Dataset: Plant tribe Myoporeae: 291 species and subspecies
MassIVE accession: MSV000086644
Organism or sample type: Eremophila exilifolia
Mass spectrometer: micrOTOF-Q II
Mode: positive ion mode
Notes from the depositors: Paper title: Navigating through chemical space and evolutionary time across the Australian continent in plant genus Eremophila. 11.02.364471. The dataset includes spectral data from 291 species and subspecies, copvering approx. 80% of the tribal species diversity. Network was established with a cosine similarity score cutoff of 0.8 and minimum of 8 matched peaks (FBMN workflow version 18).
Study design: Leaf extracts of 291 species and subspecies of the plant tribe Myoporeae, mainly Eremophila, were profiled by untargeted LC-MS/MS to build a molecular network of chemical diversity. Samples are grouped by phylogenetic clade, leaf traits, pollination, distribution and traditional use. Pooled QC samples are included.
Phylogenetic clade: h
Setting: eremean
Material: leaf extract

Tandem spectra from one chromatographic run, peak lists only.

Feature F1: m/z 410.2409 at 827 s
intense (above 33% of base peak): 107.085, 135.118, 159.116, 187.112, 251.179, 269.188, 279.175, 297.184. moderate (8-33%): 81.069, 93.071, 95.087, 105.070, 109.065, 109.102, 119.085, 121.099, 133.100, 147.117, 157.097, 161.131, 163.078, 173.094, 173.131, 185.134, 187.147, 191.070, 191.105, 199.117, 203.107, 205.125, 217.117, 267.172, 295.171, 298.184, 315.198, 333.206.

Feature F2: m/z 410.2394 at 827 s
intense (above 33% of base peak): 107.086, 109.064, 109.098, 121.100, 135.116, 159.116, 187.112, 205.123, 269.190, 279.175, 297.183. moderate (8-33%): 81.070, 91.055, 95.085, 123.120, 133.100, 145.101, 147.079, 147.117, 160.120, 161.091, 161.131, 163.075, 169.099, 173.094, 175.075, 189.127, 191.069, 201.127, 203.106, 251.181, 287.199, 296.169, 298.185, 315.194, 333.214.

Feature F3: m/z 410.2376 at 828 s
intense (above 33% of base peak): 81.070, 93.071, 107.085, 109.100, 121.098, 135.116, 159.116, 187.110, 205.119, 269.191, 279.174, 297.182. moderate (8-33%): 105.071, 109.065, 119.086, 133.103, 145.099, 147.077, 147.117, 157.102, 161.131, 163.073, 173.097, 175.072, 187.145, 189.124, 191.108, 197.132, 217.124, 251.175, 267.176, 268.178, 287.200, 295.169, 298.190, 315.198.

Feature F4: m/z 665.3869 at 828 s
intense (above 33% of base peak): 297.186, 333.206. moderate (8-33%): 107.083, 109.104, 135.120, 205.125, 269.189, 279.177, 287.201, 315.193, 334.209. faint (below 8%): 123.120, 147.123, 159.116, 161.133, 163.075, 176.085, 187.107, 189.128, 191.106, 193.092, 217.114, 227.138, 243.204, 251.179, 251.226, 261.218, 270.193, 271.199, 288.245, 298.194, 334.303, 343.241, 400.229, 567.399, 630.363.

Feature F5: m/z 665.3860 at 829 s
intense (above 33% of base peak): 297.184, 333.206. moderate (8-33%): 135.118, 279.172, 287.204, 298.199, 315.199, 334.209. faint (below 8%): 107.086, 109.066, 109.101, 111.078, 159.114, 161.065, 161.136, 163.103, 175.088, 187.108, 187.170, 192.107, 193.046, 201.127, 205.119, 206.124, 215.177, 243.212, 253.255, 269.178, 271.218, 288.209, 297.283, 310.208, 316.195, 583.961, 665.383.

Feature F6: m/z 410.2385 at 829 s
intense (above 33% of base peak): 107.086, 109.064, 109.102, 119.086, 121.103, 133.101, 135.117, 145.101, 147.115, 159.117, 187.112, 205.121, 269.189, 279.175, 297.186, 315.194. moderate (8-33%): 81.069, 93.071, 95.085, 105.068, 147.077, 157.102, 161.131, 163.078, 171.116, 175.074, 187.143, 189.122, 191.076, 203.104, 241.122, 251.182, 253.122, 255.134, 296.169, 298.199.

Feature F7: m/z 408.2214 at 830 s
intense (above 33% of base peak): 81.068, 105.069, 107.087, 109.065, 109.099, 119.084, 133.103, 135.116, 145.101, 159.118, 163.075, 187.114, 191.070, 203.106, 267.177, 269.190, 295.170, 297.186, 313.175. moderate (8-33%): 93.070, 95.048, 95.083, 121.100, 143.086, 147.114, 157.099, 161.056, 173.094, 185.133, 201.128, 205.117, 251.179, 253.118, 277.159, 279.175, 285.185.

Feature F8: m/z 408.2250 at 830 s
intense (above 33% of base peak): 107.085, 109.064, 109.101, 133.099, 135.118, 145.102, 159.117, 163.075, 173.096, 187.113, 191.071, 267.174, 269.191, 277.157, 295.168, 297.183. moderate (8-33%): 81.070, 95.085, 105.068, 119.086, 121.100, 147.118, 161.057, 161.132, 185.135, 195.115, 197.134, 213.126, 225.128, 227.140, 239.175, 253.123, 279.174, 285.186, 313.177, 315.192.

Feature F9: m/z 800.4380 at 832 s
intense (above 33% of base peak): 313.180, 331.191, 332.195, 391.213, 392.213. moderate (8-33%): 269.194, 285.186, 295.172, 314.185, 315.193, 333.204, 393.231, 394.232, 408.233, 413.196. faint (below 8%): 205.127, 207.119, 227.147, 255.136, 257.122, 268.167, 271.139, 273.155, 274.163, 286.189, 296.179, 297.184, 331.281, 334.208, 373.202, 373.232, 375.219, 376.201, 409.238, 410.252, 561.852.

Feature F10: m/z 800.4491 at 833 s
intense (above 33% of base peak): 313.180, 331.191, 333.205, 391.210, 392.215, 393.222. moderate (8-33%): 295.172, 314.185, 315.193, 332.192, 375.223, 394.227, 408.235, 409.244, 413.197. faint (below 8%): 109.068, 187.114, 191.071, 255.142, 267.181, 269.192, 273.152, 285.193, 296.175, 297.185, 313.373, 333.300, 334.206, 355.177, 373.158, 373.219, 393.377, 395.236, 410.241, 411.327, 494.797.

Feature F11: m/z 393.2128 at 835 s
intense (above 33% of base peak): 81.070, 93.070, 95.086, 105.069, 107.086, 109.065, 109.099, 121.100, 135.116, 145.100, 159.116, 187.111, 269.190, 279.176, 297.186. moderate (8-33%): 119.085, 121.066, 123.117, 131.086, 133.102, 147.079, 147.118, 157.100, 161.135, 163.078, 169.101, 173.097, 175.075, 189.126, 197.133, 201.125, 205.122, 251.179, 287.198, 298.188, 315.197.

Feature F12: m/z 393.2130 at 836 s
intense (above 33% of base peak): 81.070, 93.070, 95.086, 107.086, 109.064, 109.101, 135.117, 159.116, 187.112, 269.190, 297.186. moderate (8-33%): 79.053, 105.070, 119.085, 121.101, 123.117, 131.084, 133.102, 145.100, 147.080, 147.116, 149.131, 161.132, 163.075, 173.130, 175.076, 187.143, 189.126, 197.132, 205.124, 217.121, 251.177, 279.175, 287.199, 298.189, 315.195.

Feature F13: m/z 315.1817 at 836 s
intense (above 33% of base peak): 81.069, 91.054, 93.069, 105.070, 107.086, 109.064, 119.086, 159.116. moderate (8-33%): 79.054, 95.087, 108.089, 109.100, 119.058, 121.063, 121.102, 131.086, 133.098, 135.084, 135.116, 145.099, 147.080, 147.112, 157.100, 163.077, 169.101, 173.096, 185.131, 187.111, 187.145, 188.115, 189.121, 201.126, 209.136, 251.176, 269.185, 297.184.

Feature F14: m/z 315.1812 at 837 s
intense (above 33% of base peak): 81.069, 93.069, 105.070, 107.086, 109.064, 145.101, 159.117. moderate (8-33%): 79.053, 91.054, 95.086, 109.102, 119.087, 121.065, 121.103, 131.088, 133.100, 135.079, 135.119, 143.086, 145.063, 147.115, 157.100, 163.076, 169.100, 173.131, 183.117, 187.112, 187.149, 197.134, 201.130, 203.102, 205.123, 209.131, 251.176, 269.188, 297.183.

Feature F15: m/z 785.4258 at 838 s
intense (above 33% of base peak): 333.205. moderate (8-33%): 315.196, 334.208. faint (below 8%): 135.116, 269.189, 287.199, 297.186, 298.190, 316.198, 335.212, 393.230.

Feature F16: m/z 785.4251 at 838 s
intense (above 33% of base peak): 333.205. moderate (8-33%): 315.194, 334.208. faint (below 8%): 135.117, 269.190, 287.199, 297.185, 298.188, 316.197, 335.207, 393.224.

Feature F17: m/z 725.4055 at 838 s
intense (above 33% of base peak): 333.206. moderate (8-33%): 135.117, 297.184, 315.196, 334.210. faint (below 8%): 107.087, 109.066, 109.101, 121.100, 123.113, 125.096, 136.122, 159.115, 181.087, 189.132, 197.131, 205.122, 251.171, 255.131, 269.187, 270.195, 279.177, 287.198, 298.189, 316.199, 335.209, 373.232, 399.252, 400.273, 593.363, 611.380, 629.395, 630.396, 647.388, 665.418, 666.413.

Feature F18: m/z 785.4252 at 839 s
intense (above 33% of base peak): 333.206. moderate (8-33%): 315.195, 334.209. faint (below 8%): 135.116, 269.190, 287.198, 297.185, 298.188, 316.198, 335.214, 393.229.

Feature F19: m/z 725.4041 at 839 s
intense (above 33% of base peak): 333.207. moderate (8-33%): 297.186, 315.194, 334.211. faint (below 8%): 93.074, 107.088, 109.066, 109.101, 135.117, 136.123, 147.122, 159.120, 163.086, 173.131, 181.088, 187.112, 205.123, 251.178, 252.176, 269.190, 271.207, 279.173, 287.203, 298.192, 316.201, 335.210, 399.272, 439.277, 565.369, 593.367, 594.357, 612.367, 629.396, 630.394, 647.386, 665.410.

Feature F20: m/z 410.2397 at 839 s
intense (above 33% of base peak): 107.085, 109.064, 135.116, 159.116, 297.188. moderate (8-33%): 81.070, 93.069, 95.047, 95.086, 109.103, 119.084, 121.064, 121.102, 123.119, 133.100, 145.104, 147.119, 157.099, 161.131, 163.074, 175.078, 187.110, 187.144, 189.127, 203.105, 205.122, 215.103, 217.124, 241.121, 269.193, 270.199, 279.172, 287.199, 298.185, 315.193, 333.210.

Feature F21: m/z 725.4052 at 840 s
intense (above 33% of base peak): 333.205. moderate (8-33%): 297.185, 315.196, 334.209. faint (below 8%): 95.088, 107.086, 109.100, 123.120, 125.095, 133.101, 135.117, 147.115, 159.121, 161.132, 173.134, 189.122, 205.124, 217.117, 243.133, 243.203, 251.179, 269.188, 279.180, 287.199, 298.186, 299.199, 316.199, 335.219, 399.252, 593.348, 611.369, 612.401, 629.377, 630.389, 647.384, 665.400.

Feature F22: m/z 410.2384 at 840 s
intense (above 33% of base peak): 107.085, 109.065, 135.117, 159.117, 187.111, 269.189, 297.187, 315.193. moderate (8-33%): 81.069, 93.070, 95.086, 105.069, 109.101, 119.085, 121.101, 123.119, 133.099, 145.101, 147.118, 149.130, 161.136, 163.074, 173.131, 175.074, 185.130, 187.141, 189.128, 191.105, 197.131, 205.123, 215.104, 215.136, 241.120, 279.175, 298.187, 333.204.

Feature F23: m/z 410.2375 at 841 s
intense (above 33% of base peak): 93.069, 107.085, 109.065, 109.099, 135.117, 159.116, 187.108, 269.191, 297.185, 315.195, 333.202. moderate (8-33%): 81.069, 95.086, 105.069, 119.086, 121.102, 123.119, 136.118, 145.100, 147.116, 161.132, 163.076, 173.132, 175.075, 177.088, 187.144, 189.127, 197.136, 205.120, 215.105, 241.122, 251.180, 255.134, 279.174, 287.201, 298.190.

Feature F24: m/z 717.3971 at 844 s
intense (above 33% of base peak): 313.178, 331.191, 349.204. moderate (8-33%): 221.121, 249.112, 255.139, 269.189, 285.184, 297.179, 303.195, 314.184, 314.226, 315.195, 332.189, 333.205, 349.309, 350.210, 351.197, 367.208. faint (below 8%): 133.104, 193.085, 193.118, 203.102, 205.121, 233.119, 249.154, 250.117, 251.191, 263.126, 267.160, 270.184, 295.180, 298.180, 304.204, 316.203, 334.205.

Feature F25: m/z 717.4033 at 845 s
intense (above 33% of base peak): 313.183, 331.190, 333.205, 349.198. moderate (8-33%): 233.115, 269.189, 285.190, 295.169, 297.196, 303.195, 315.193, 332.190, 350.210. faint (below 8%): 95.081, 109.063, 137.101, 145.098, 203.105, 221.093, 239.186, 249.123, 255.147, 263.125, 273.142, 275.124, 279.164, 287.197, 298.190, 314.186, 316.193, 329.173, 334.211, 347.185, 351.223, 367.222, 681.423.

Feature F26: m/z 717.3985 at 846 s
intense (above 33% of base peak): 313.179, 331.192, 349.200. moderate (8-33%): 233.114, 263.131, 285.184, 295.167, 297.184, 303.197, 315.195, 332.195, 333.205, 334.218, 350.205, 367.231. faint (below 8%): 81.068, 95.085, 109.065, 151.071, 175.074, 175.111, 177.138, 181.085, 193.121, 215.167, 221.112, 229.114, 267.118, 269.189, 287.191, 298.191, 304.203, 314.196, 316.203, 347.182, 351.200.

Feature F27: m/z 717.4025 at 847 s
intense (above 33% of base peak): 313.180, 331.192, 349.200. moderate (8-33%): 233.117, 269.188, 285.184, 295.163, 295.190, 297.180, 303.191, 315.194, 332.194, 333.203, 334.199, 350.205, 367.204. faint (below 8%): 107.085, 109.064, 109.104, 135.115, 147.099, 187.122, 221.075, 251.125, 257.116, 273.143, 279.176, 287.210, 304.206, 304.247, 314.187, 314.237, 316.184, 347.180, 351.230, 663.391.

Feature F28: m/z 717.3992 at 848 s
intense (above 33% of base peak): 313.179, 331.188, 349.202. moderate (8-33%): 267.174, 285.180, 295.165, 297.183, 303.192, 314.182, 315.201, 332.193, 333.204, 334.207, 350.201, 367.207. faint (below 8%): 109.062, 133.095, 149.064, 177.092, 187.111, 191.098, 193.124, 203.104, 221.087, 233.114, 235.146, 263.123, 273.133, 279.170, 296.169, 304.195, 313.252, 329.180, 334.260, 348.203, 351.216.

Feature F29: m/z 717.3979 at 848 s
intense (above 33% of base peak): 313.179, 331.189, 333.201, 349.199. moderate (8-33%): 135.119, 221.078, 233.118, 233.160, 249.104, 269.181, 285.174, 295.168, 297.187, 303.198, 314.181, 315.199, 332.190, 334.216, 350.201, 351.202, 367.207. faint (below 8%): 81.071, 109.072, 139.115, 159.118, 189.122, 244.157, 251.129, 255.137, 267.178, 287.198, 304.198, 311.170, 316.197, 317.202, 563.301.

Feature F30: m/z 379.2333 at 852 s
intense (above 33% of base peak): 81.071, 93.070, 95.086, 105.070, 107.086, 109.101, 119.084, 121.101, 123.117, 133.102, 135.116, 145.102, 173.135, 255.206. moderate (8-33%): 69.072, 83.047, 91.059, 125.096, 131.087, 137.134, 143.089, 147.120, 149.092, 149.131, 157.102, 159.117, 161.094, 161.129, 163.075, 171.120, 185.132, 187.153, 199.147, 200.157, 245.156, 301.217.

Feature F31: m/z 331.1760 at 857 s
intense (above 33% of base peak): 107.085, 109.063, 135.118, 159.118. moderate (8-33%): 67.055, 79.053, 81.072, 91.055, 93.072, 95.085, 105.068, 109.102, 117.071, 121.102, 123.114, 129.066, 131.084, 133.100, 143.081, 145.101, 147.079, 147.113, 157.101, 161.058, 161.131, 163.077, 169.098, 171.111, 183.114, 187.110, 189.126, 197.132, 201.130, 209.128, 215.109, 251.175.

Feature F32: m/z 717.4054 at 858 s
intense (above 33% of base peak): 313.178, 315.193, 331.189, 333.204, 349.198. moderate (8-33%): 133.098, 141.088, 233.122, 255.131, 261.149, 273.142, 285.183, 287.202, 295.170, 297.189, 303.200, 314.183, 329.166, 332.190, 334.210, 350.204, 351.208, 365.199, 663.387, 663.456, 664.423, 681.397, 682.394. faint (below 8%): 159.125, 173.099, 195.101, 267.173, 269.192, 296.172, 316.204, 367.261.

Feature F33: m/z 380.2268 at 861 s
intense (above 33% of base peak): 135.117. moderate (8-33%): 81.069, 93.070, 107.086, 109.067, 109.098, 111.044, 133.102, 136.122, 145.100, 159.117, 185.137, 285.179. faint (below 8%): 67.053, 83.051, 95.046, 95.086, 108.093, 119.086, 121.064, 121.097, 123.116, 125.059, 131.085, 147.080, 147.111, 149.128, 160.118, 161.131, 169.100, 177.128, 181.087, 186.133, 239.210, 255.215, 267.194.

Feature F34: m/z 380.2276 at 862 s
intense (above 33% of base peak): 135.116. moderate (8-33%): 81.069, 93.071, 107.087, 109.064, 111.042, 119.087, 121.063, 136.118, 145.100, 149.130, 159.118, 285.184. faint (below 8%): 85.039, 91.053, 95.085, 97.065, 109.106, 117.069, 121.099, 133.103, 157.100, 160.118, 161.128, 171.118, 173.135, 175.148, 177.126, 181.086, 185.136, 225.165, 239.184, 267.180, 283.199, 301.216, 303.195.

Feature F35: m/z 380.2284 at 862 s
intense (above 33% of base peak): 135.117, 159.115. moderate (8-33%): 81.070, 93.071, 107.084, 109.067, 111.044, 119.086, 136.121, 145.101, 149.132, 177.128, 285.190. faint (below 8%): 79.056, 95.084, 108.089, 109.101, 117.071, 121.061, 121.097, 123.119, 133.107, 143.087, 160.125, 161.128, 163.075, 171.113, 173.128, 175.071, 175.142, 181.087, 185.130, 189.160, 239.175, 286.185, 301.208.

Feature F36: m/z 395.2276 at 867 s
intense (above 33% of base peak): 109.101, 163.074, 171.112, 175.074, 189.126, 191.107, 299.198. moderate (8-33%): 81.070, 93.069, 95.086, 105.072, 107.084, 109.064, 110.104, 119.088, 133.064, 133.104, 135.117, 137.134, 147.114, 149.061, 161.129, 162.133, 173.131, 192.111, 201.130, 215.139, 231.135, 243.142, 253.194, 271.203, 281.186, 300.199, 317.212, 376.265, 377.272.

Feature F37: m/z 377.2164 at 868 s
intense (above 33% of base peak): 81.070, 109.101. moderate (8-33%): 67.054, 83.047, 105.070, 107.090, 109.064, 117.083, 119.084, 121.104, 123.091, 131.083, 133.100, 135.117, 145.096, 147.084, 151.075, 159.114, 161.134, 162.099, 169.104, 170.111, 171.117, 175.071, 189.126, 215.145, 219.142, 231.138, 253.193, 299.201, 302.186. faint (below 8%): 173.125, 192.137, 225.131, 243.136, 281.182.

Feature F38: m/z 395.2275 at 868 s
intense (above 33% of base peak): 109.101, 163.075, 175.076, 299.198. moderate (8-33%): 67.054, 81.071, 93.069, 95.085, 105.070, 107.085, 109.063, 110.103, 119.084, 133.100, 145.101, 147.079, 147.117, 161.097, 161.135, 171.117, 189.093, 189.129, 191.107, 201.127, 219.135, 231.137, 243.137, 249.147, 253.189, 271.207, 281.195, 317.209. faint (below 8%): 197.138, 215.140, 217.118, 376.264.

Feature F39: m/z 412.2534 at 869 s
intense (above 33% of base peak): 109.101, 175.075, 191.109, 299.200. moderate (8-33%): 95.082, 105.069, 109.064, 111.079, 119.086, 147.081, 147.118, 149.133, 161.060, 161.131, 163.077, 171.118, 173.094, 175.104, 176.074, 181.086, 189.089, 189.128, 190.123, 199.110, 201.126, 215.137, 231.141, 243.133, 249.147, 253.208, 271.202, 281.192, 300.204, 317.209, 331.228, 359.220.

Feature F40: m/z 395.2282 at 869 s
intense (above 33% of base peak): 109.101, 175.075, 189.128, 191.107. moderate (8-33%): 67.053, 81.069, 93.070, 95.085, 105.070, 107.086, 109.066, 110.104, 111.079, 119.085, 145.099, 161.095, 161.131, 163.075, 171.115, 199.146, 231.137, 243.139, 271.207, 281.188, 299.200, 317.210. faint (below 8%): 131.085, 143.085, 147.114, 173.096, 176.080, 181.083, 190.130, 197.134, 219.139, 300.203.
